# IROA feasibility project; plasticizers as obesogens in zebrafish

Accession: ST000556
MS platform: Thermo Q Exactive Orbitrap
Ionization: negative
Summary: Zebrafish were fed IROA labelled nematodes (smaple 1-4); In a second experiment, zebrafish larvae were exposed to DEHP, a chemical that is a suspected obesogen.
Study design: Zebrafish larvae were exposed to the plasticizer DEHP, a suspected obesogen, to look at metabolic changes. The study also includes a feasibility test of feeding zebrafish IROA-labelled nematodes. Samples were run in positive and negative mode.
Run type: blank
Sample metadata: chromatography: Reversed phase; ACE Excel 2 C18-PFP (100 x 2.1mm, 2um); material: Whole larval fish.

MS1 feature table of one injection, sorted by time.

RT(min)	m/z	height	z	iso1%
11.46	116.050	4.9e4	-	-
11.46	229.423	1.2e5	-	-
11.46	303.686	9.2e4	1	14
11.46	228.707	6.9e4	-	-
11.47	955.384	1.6e5	1	51
11.47	349.140	1.1e5	-	-
11.47	100.003	9.8e4	-	-
11.47	388.112	9.4e4	-	-
11.47	433.092	1.9e5	1	20
11.47	228.695	8.2e4	-	-
11.47	697.246	6.8e4	1	37
11.47	399.122	5.9e4	1	29
11.47	341.109	9.5e4	1	13
11.47	423.094	3.4e4	-	-
11.47	449.065	2.8e4	-	-
11.47	82.971	2.1e4	-	-
11.48	363.091	1.1e5	-	-
11.48	501.079	4.3e4	-	-
11.48	429.081	3.9e4	-	-
11.48	765.235	2.2e4	-	-
11.48	687.219	2.1e4	-	-
11.48	507.094	4.2e4	-	-
11.48	387.097	1.9e4	-	-
11.48	169.087	1.9e4	-	-
11.48	155.108	3.2e4	-	-
11.49	237.116	7.2e4	1	13
11.49	109.041	2.6e4	-	-
11.49	91.029	2.3e4	-	-
11.49	213.015	1.9e5	-	-
11.49	112.989	5.7e4	-	-
11.49	121.030	2.2e4	-	-
11.49	255.009	1.7e4	-	-
11.50	196.025	3.7e4	-	-
11.50	294.985	2.1e4	-	-
11.50	265.108	3.4e4	1	10
11.51	158.978	6.2e4	-	-
11.51	219.893	1.6e4	-	-
11.52	248.980	5.8e4	-	-
11.52	112.998	5.7e4	-	-
11.52	362.970	2.7e4	-	-
11.52	176.960	2.2e4	-	-
11.52	183.103	2.2e4	-	-
11.53	265.143	3.8e4	1	14
11.53	318.979	2.6e4	-	-
11.53	249.113	2.7e4	1	21
11.54	304.914	1.7e4	-	-
11.54	211.134	3.0e4	1	9
11.55	232.914	2.0e4	-	-
11.55	112.998	6.0e4	-	-
11.55	164.957	4.9e4	-	-
11.55	242.943	1.6e5	-	-
11.55	164.927	9.3e4	-	-
11.55	221.118	2.3e4	1	12
11.56	92.025	7.7e4	-	-
11.56	331.248	3.5e4	1	19
11.57	83.024	7.5e4	-	-
11.57	87.008	2.6e4	-	-
11.57	175.959	4.8e4	-	-
11.57	387.286	3.8e4	1	24
11.57	313.144	1.9e4	1	27
11.59	166.924	3.4e4	-	-
11.59	343.224	2.2e4	1	26
11.59	112.952	1.7e4	-	-
11.60	146.961	6.6e4	-	-
11.61	310.930	5.1e4	-	-
11.61	270.208	3.5e4	1	15
11.62	257.176	5.9e4	1	23
11.62	179.071	3.6e4	-	-
11.63	378.919	3.3e4	-	-
11.64	92.025	8.4e4	-	-
11.64	313.202	2.1e4	-	-
11.64	165.056	2.2e4	-	-
11.64	114.019	1.7e4	-	-
11.65	251.092	5.2e4	-	-
11.65	207.102	3.0e4	-	-
11.65	252.100	1.9e4	-	-
11.65	178.949	3.2e4	-	-
11.66	285.206	3.6e4	1	18
11.66	253.144	1.7e5	1	15
11.66	397.221	1.1e5	-	-
11.66	237.113	3.1e4	-	-
11.66	255.160	2.3e4	-	-
11.66	321.133	2.0e4	1	10
11.66	465.206	1.9e4	1	17
11.66	209.155	1.7e4	-	-
11.67	365.210	2.8e4	1	23
11.68	227.165	3.6e4	1	19
11.68	398.224	2.2e4	-	-
11.68	299.186	1.8e4	-	-
11.68	84.990	1.6e4	-	-
11.69	223.134	4.2e4	1	14
11.71	92.025	8.7e4	-	-
11.71	168.030	1.9e4	-	-
11.72	331.248	4.1e4	1	21
11.73	94.980	1.7e4	-	-
11.74	91.029	2.2e4	-	-
11.74	113.016	1.7e4	-	-
11.78	311.185	1.1e5	1	16
11.79	193.087	7.8e4	1	17
11.79	85.004	1.3e5	-	-
